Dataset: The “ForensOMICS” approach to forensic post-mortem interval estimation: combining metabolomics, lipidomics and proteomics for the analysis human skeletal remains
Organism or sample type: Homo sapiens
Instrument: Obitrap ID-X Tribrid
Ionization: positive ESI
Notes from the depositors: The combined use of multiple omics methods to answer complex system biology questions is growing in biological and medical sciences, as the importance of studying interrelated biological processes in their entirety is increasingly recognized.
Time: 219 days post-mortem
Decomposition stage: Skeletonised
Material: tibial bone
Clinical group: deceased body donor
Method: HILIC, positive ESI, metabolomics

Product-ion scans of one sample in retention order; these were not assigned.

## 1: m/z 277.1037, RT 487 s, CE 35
62.0332  27%
122.9241  66%
124.9220  100%
157.0488  82%
158.8004  29%
242.0663  31%
277.1029  79%

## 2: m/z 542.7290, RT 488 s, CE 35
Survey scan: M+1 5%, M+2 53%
122.9239  100%
156.1519  4%
170.8200  4%
206.8850  80%
290.8461  45%
320.1478  4%
431.1974  4%
513.6240  4%

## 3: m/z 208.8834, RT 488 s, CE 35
53.5136  31%
73.6537  33%
90.5746  27%
114.2518  27%
138.8171  37%
173.4573  100%
173.4654  55%
195.0292  28%

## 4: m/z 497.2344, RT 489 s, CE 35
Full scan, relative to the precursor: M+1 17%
81.6859  3%
88.5858  3%
114.2825  3%
127.5022  3%
132.6193  4%
139.9981  3%
173.4566  19%
173.4658  12%
247.4556  3%
261.4852  3%
497.2347  100%

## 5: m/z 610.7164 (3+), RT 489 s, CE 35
153.1918  9%
173.4611  65%
187.0843  9%
190.9109  14%
192.7091  9%
206.8850  81%
209.7993  8%
274.8719  50%
290.8459  100%
358.8321  13%
369.8665  10%
442.7943  20%
766.1489  11%
873.8199  12%
930.8355  10%
954.4250  14%
1108.0862  11%
1193.6975  11%
1254.9114  11%
1763.1543  12%

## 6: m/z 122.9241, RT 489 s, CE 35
66.0287  93%
104.0387  100%

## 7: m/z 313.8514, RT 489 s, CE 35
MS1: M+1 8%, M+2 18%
79.9162  64%
79.9189  59%
88.0232  58%
109.0374  63%
122.9241  100%
124.1336  69%
137.9681  67%

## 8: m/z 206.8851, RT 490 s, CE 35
57.8162  11%
68.6709  10%
89.5391  10%
93.5245  11%
96.3090  10%
122.9239  62%
124.4720  11%
152.1077  13%
163.4400  12%
166.3553  10%
173.4573  100%
173.4672  36%
175.8594  10%

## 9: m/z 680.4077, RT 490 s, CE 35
89.0591  6%
98.1372  6%
122.9237  10%
338.0104  6%
439.1997  12%
495.2636  19%
551.3279  8%
607.3900  7%
663.4504  11%
680.4074  100%

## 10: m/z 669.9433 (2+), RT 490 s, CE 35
120.4984  39%
133.0853  51%
141.6478  33%
147.3464  46%
147.3553  100%
147.3642  46%
147.3745  53%
147.3835  33%
157.0436  32%
171.9618  34%
173.4618  82%
181.5484  37%
193.1424  34%
270.5342  34%
297.0499  32%
301.2324  40%
343.0826  39%
382.9096  42%
761.3918  41%
937.4899  78%
975.9568  39%
1057.6908  51%

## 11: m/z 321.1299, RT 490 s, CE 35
81.7699  15%
118.4046  15%
173.4638  52%
191.8505  15%
199.7419  15%
200.4424  14%
243.4119  14%
267.4574  19%
321.1295  100%

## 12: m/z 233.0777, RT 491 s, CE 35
55.9457  88%
109.8776  98%
125.0438  88%
169.0176  88%
218.0735  100%

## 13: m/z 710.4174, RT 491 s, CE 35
89.0595  18%
124.9681  11%
129.8432  10%
133.0861  13%
200.9065  9%
630.8921  11%
634.0447  11%
676.7545  10%
710.4242  100%

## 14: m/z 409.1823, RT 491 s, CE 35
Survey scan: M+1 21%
92.7276  6%
106.2736  6%
122.7816  5%
160.6559  5%
161.7931  5%
173.4560  15%
173.4651  17%
204.7287  6%
254.1226  6%
340.0438  6%
409.1826  100%

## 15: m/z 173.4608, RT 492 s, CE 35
54.8631  49%
88.3260  49%
94.4431  55%
106.5028  51%
132.0824  45%
142.6870  51%
147.3462  85%
147.3555  100%
147.3648  83%
147.3741  84%
147.3825  63%
148.9737  50%
165.5827  48%
173.4581  85%

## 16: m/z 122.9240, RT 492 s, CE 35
55.0640  94%
86.9058  98%
93.2536  96%
95.5322  100%

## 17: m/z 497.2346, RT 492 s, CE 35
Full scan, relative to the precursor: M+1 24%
75.9966  3%
297.0566  4%
371.0222  3%
429.6729  4%
497.2345  100%

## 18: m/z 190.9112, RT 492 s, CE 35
64.0746  90%
89.9636  100%
101.1228  82%
109.0994  94%
137.8488  99%

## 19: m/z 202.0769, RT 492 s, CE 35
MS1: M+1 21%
75.0634  3%
125.0262  3%
185.0003  4%
202.0767  100%

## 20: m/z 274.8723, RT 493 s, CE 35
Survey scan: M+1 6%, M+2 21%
56.0203  14%
57.0697  22%
58.0845  19%
63.9829  16%
122.9239  100%
272.9969  16%

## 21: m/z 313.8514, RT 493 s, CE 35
58.9720  85%
62.9583  89%
73.0569  100%
121.1297  91%
151.1989  100%
151.9362  92%
161.9743  95%

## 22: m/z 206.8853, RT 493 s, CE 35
58.7927  34%
60.3886  37%
63.5182  36%
67.2920  35%
77.4134  45%
81.7178  38%
97.5679  41%
104.1614  38%
108.0370  48%
110.6870  37%
115.5489  35%
173.4568  100%
173.4653  88%

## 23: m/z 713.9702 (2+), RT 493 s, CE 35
131.7268  35%
133.0851  74%
140.1626  36%
140.7999  37%
157.3878  45%
173.4605  91%
176.0199  42%
183.3243  49%
193.6978  43%
197.0752  52%
229.8722  44%
653.0842  58%
763.1094  57%
849.4427  100%
937.4913  65%
961.6400  62%
1381.8728  81%
1382.8888  77%

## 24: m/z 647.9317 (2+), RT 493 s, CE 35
133.0856  42%
147.3287  48%
147.3374  55%
147.3468  72%
147.3568  86%
147.3644  57%
147.3742  62%
147.3833  41%
150.7783  42%
156.3707  43%
158.7373  39%
173.4579  100%
191.5515  45%
211.0194  42%
225.2211  52%
549.6392  59%
579.1060  58%
761.3919  71%
772.7842  51%
981.5157  60%
994.1810  62%
1249.7943  82%

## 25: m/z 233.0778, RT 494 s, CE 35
62.0935  44%
96.9211  100%
102.9462  44%
112.8824  42%
159.9670  43%
197.9221  51%
222.0298  46%

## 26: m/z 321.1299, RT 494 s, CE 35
81.0058  85%
167.7904  84%
185.1053  89%
199.7617  87%
215.8058  91%
231.7581  100%
303.8743  91%

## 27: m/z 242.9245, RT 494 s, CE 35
72.1047  100%
129.0142  96%
199.0231  94%

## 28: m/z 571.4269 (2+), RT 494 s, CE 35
110.3499  7%
117.0903  9%
133.0852  35%
142.9408  8%
158.5365  7%
173.4610  100%
179.0626  10%
348.9703  11%
371.8011  10%
401.2709  11%
569.0238  11%
643.0162  12%
809.5936  13%
882.0200  12%
939.3544  10%
1010.0849  13%

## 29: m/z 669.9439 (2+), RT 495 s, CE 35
123.8402  8%
133.0852  14%
138.2374  9%
144.8640  8%
146.5259  9%
157.4951  9%
159.5221  9%
163.9696  10%
166.3307  9%
171.4417  10%
173.4530  19%
173.4630  100%
208.1852  9%
228.8299  10%
262.6696  11%
376.5931  10%
427.2667  11%
455.7565  12%
606.9242  13%
764.1738  11%

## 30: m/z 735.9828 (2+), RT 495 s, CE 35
141.7161  15%
159.7688  16%
161.0185  15%
173.4598  100%
181.0644  17%
185.0957  15%
207.2199  17%
212.6557  17%
215.1814  17%
219.8918  16%
239.6471  17%
274.0852  17%
276.7306  20%
324.2430  18%
376.9039  18%
437.7982  17%
610.7939  19%
648.0356  20%

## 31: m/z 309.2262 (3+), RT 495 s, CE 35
117.1351  44%
121.9627  42%
136.5840  37%
147.3354  38%
147.3455  71%
147.3544  98%
147.3642  100%
147.3732  59%
152.5334  48%
159.8934  42%
169.0442  49%
173.4561  55%
173.4631  71%
217.4261  52%
245.0597  46%
257.8755  92%
335.0381  51%
552.8928  53%
593.3635  48%
632.8630  51%
798.8572  54%
839.0178  54%

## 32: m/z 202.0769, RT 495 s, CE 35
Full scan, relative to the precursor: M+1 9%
76.0112  3%
102.0911  4%
159.8420  4%
173.9648  3%
202.0768  100%

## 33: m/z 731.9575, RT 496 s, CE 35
84.9727  31%
87.0441  36%
89.0598  100%
133.0860  61%
212.9372  38%
259.1780  29%
532.6328  33%
562.0875  41%
584.3571  37%

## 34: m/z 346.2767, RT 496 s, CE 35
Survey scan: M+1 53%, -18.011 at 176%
75.0256  54%
93.0361  79%
131.9391  31%
164.9198  36%
304.2293  100%
304.2735  31%

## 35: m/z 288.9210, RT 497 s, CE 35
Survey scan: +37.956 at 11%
57.0695  81%
78.0639  36%
90.9762  100%
143.1851  30%
167.8480  31%
171.1374  94%
189.1738  30%
275.3312  34%

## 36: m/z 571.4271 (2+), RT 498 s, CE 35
127.2448  29%
130.0377  32%
131.6118  31%
133.0852  72%
145.4364  28%
147.4205  28%
154.7820  32%
155.5583  29%
173.4577  100%
173.4660  58%
177.1110  54%
177.2178  30%
228.0032  33%
245.9926  32%
267.8504  35%
304.7065  35%
315.7696  36%
431.8366  44%
563.4178  36%
632.3970  46%
990.7155  39%
1050.2727  42%

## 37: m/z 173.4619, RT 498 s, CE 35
55.9153  100%
83.0340  78%
141.8645  84%
170.7976  94%

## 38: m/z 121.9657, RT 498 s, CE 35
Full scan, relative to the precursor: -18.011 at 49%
58.0318  73%
93.0568  100%
94.0643  74%

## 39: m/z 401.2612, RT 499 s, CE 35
70.9802  56%
89.0590  58%
133.0852  100%
140.0303  56%
241.0568  65%
336.0904  60%

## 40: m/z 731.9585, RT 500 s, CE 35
87.0441  42%
89.0598  100%
133.0860  55%
177.1120  44%
213.9463  30%
284.7676  39%
360.0416  33%
539.8658  34%

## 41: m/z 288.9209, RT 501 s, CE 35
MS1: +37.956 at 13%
57.0696  68%
59.9038  28%
90.9762  100%
97.8677  38%
107.0117  30%
171.1372  96%

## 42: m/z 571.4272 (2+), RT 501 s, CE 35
117.0903  10%
120.0216  9%
122.3464  9%
124.8070  9%
126.8110  9%
133.0853  23%
136.2507  10%
145.4072  10%
163.4970  9%
167.0859  10%
170.7000  10%
173.4533  22%
173.4633  100%
177.1117  11%
198.3092  14%
227.9741  11%
320.5064  12%
329.8331  13%
442.8460  15%
519.1318  14%
679.2968  13%
759.4112  12%

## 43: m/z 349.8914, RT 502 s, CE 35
61.0923  24%
83.0081  27%
90.9761  100%
121.8456  25%
134.0031  29%
233.1287  26%
251.1126  27%
251.7767  29%
300.9857  33%

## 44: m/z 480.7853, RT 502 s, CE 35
78.0245  72%
147.0093  85%
165.0703  75%
186.0975  79%
188.9203  78%
216.2739  100%
261.9755  89%
308.2197  75%
404.2038  98%
434.7782  97%
474.3414  97%

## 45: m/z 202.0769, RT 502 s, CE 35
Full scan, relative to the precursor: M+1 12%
58.0648  2%
84.0803  4%
144.1012  100%
202.0768  47%

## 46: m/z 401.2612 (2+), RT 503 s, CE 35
87.0439  22%
100.0094  31%
100.3088  22%
106.9520  24%
118.3731  29%
130.7673  30%
147.3278  35%
147.3366  43%
147.3460  53%
147.3553  74%
147.3654  75%
147.3735  37%
173.4618  100%
184.5734  32%
190.5282  37%
288.5546  41%
309.6661  38%
444.3585  41%
447.3036  38%
465.5795  43%
480.0586  40%
665.8848  47%

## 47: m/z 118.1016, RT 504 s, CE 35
58.0648  100%
59.0726  57%

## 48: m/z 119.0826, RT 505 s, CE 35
58.0648  72%
59.0681  100%
59.0726  42%
60.0759  66%

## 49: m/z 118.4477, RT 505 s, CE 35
58.0648  100%
59.0726  37%

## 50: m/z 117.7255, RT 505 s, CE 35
58.0648  100%
59.0726  42%

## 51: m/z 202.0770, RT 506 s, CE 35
67.0073  3%
85.9307  3%
85.9405  3%
144.1012  14%
178.9151  3%
178.9730  3%
185.0181  3%
202.0767  100%

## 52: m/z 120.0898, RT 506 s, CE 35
58.0648  62%
59.0681  11%
59.0726  36%
60.0714  5%
60.0744  2%
60.0760  9%
61.0793  2%
64.0374  1%
89.9912  1%
120.0900  100%

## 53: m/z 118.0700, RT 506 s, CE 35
58.0648  100%
59.0726  39%

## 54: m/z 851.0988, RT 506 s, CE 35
96.0498  43%
149.9066  60%
176.1766  69%
211.9155  87%
212.9717  79%
223.9839  77%
489.8584  100%

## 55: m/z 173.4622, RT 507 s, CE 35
53.0314  100%
54.0339  79%
148.0672  83%
150.8918  73%

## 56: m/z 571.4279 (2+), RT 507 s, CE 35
121.7244  9%
128.3730  9%
133.0852  35%
142.2337  10%
147.1674  10%
147.6117  10%
151.6128  10%
170.5524  12%
173.4577  100%
173.4667  21%
177.1114  27%
196.8609  11%
198.2737  11%
202.0930  12%
209.4635  11%
312.2952  12%
434.8947  16%
521.9619  14%
615.1891  16%
890.3886  14%
1006.8640  14%
1117.9191  15%

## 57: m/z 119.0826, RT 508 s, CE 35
58.0648  72%
59.0681  100%
59.0726  48%
60.0696  8%
60.0759  63%

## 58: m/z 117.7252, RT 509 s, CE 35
58.0648  100%
59.0726  67%
72.0804  5%

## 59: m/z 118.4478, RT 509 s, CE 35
58.0648  100%
59.0726  75%

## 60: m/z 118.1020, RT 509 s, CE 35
58.0648  100%
59.0726  43%
